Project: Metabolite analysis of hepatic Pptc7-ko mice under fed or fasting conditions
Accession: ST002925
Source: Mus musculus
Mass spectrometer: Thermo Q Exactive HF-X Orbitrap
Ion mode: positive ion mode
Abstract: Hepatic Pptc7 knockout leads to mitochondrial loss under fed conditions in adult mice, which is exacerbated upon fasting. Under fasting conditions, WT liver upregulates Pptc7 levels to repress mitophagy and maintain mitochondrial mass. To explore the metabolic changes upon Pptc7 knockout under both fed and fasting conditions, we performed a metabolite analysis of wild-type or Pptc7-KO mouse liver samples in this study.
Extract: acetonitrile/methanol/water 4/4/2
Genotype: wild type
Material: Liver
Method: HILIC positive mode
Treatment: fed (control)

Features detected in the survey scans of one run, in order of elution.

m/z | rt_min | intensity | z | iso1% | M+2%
832.5820 | 10.05 | 2.6e5 | - | - | -
211.9964 | 10.05 | 2.3e5 | - | - | -
102.0918 | 10.06 | 1.3e6 | 1 | 6 | -
358.2222 | 10.06 | 5.1e5 | 1 | 23 | -
111.0920 | 10.06 | 2.9e5 | - | - | -
144.0655 | 10.07 | 6.4e5 | - | - | -
147.0222 | 10.07 | 4.1e5 | - | - | -
134.0812 | 10.08 | 2.7e6 | - | - | -
246.0217 | 10.08 | 6.9e5 | - | - | -
189.0306 | 10.08 | 6.6e5 | - | - | -
330.0099 | 10.08 | 4.2e5 | - | - | -
234.0768 | 10.09 | 9.9e5 | - | - | -
163.9778 | 10.09 | 4.2e5 | - | - | -
273.0183 | 10.09 | 3.9e5 | - | - | -
270.0100 | 10.09 | 3.7e5 | - | - | -
413.9974 | 10.09 | 3.6e5 | - | - | -
525.0439 | 10.10 | 7.0e5 | - | - | -
354.0789 | 10.10 | 3.2e5 | - | - | -
149.9997 | 10.11 | 3.7e5 | - | - | -
168.0480 | 10.11 | 3.7e5 | - | - | -
204.3109 | 10.12 | 1.5e6 | - | - | -
398.0331 | 10.13 | 2.8e6 | - | - | -
648.0627 | 10.13 | 6.9e5 | - | - | -
149.0380 | 10.13 | 6.4e5 | - | - | -
204.8414 | 10.13 | 6.0e5 | - | - | -
125.6757 | 10.13 | 6.0e5 | - | - | -
252.0337 | 10.13 | 5.7e5 | - | - | -
126.3696 | 10.13 | 5.7e5 | - | - | -
813.6031 | 10.13 | 5.2e5 | 1 | 80 | -
400.0290 | 10.13 | 4.9e5 | - | - | -
688.5877 | 10.13 | 4.7e5 | - | - | -
168.0459 | 10.13 | 4.1e5 | - | - | -
80.9645 | 10.13 | 4.1e5 | - | - | -
203.9695 | 10.13 | 4.0e5 | - | - | -
699.5785 | 10.13 | 4.0e5 | - | - | -
393.0777 | 10.13 | 3.3e5 | - | - | -
505.0569 | 10.13 | 2.8e5 | - | - | -
786.5994 | 10.13 | 2.8e5 | - | - | -
520.0889 | 10.13 | 2.4e5 | - | - | -
523.0480 | 10.14 | 3.1e6 | 1 | 18 | -
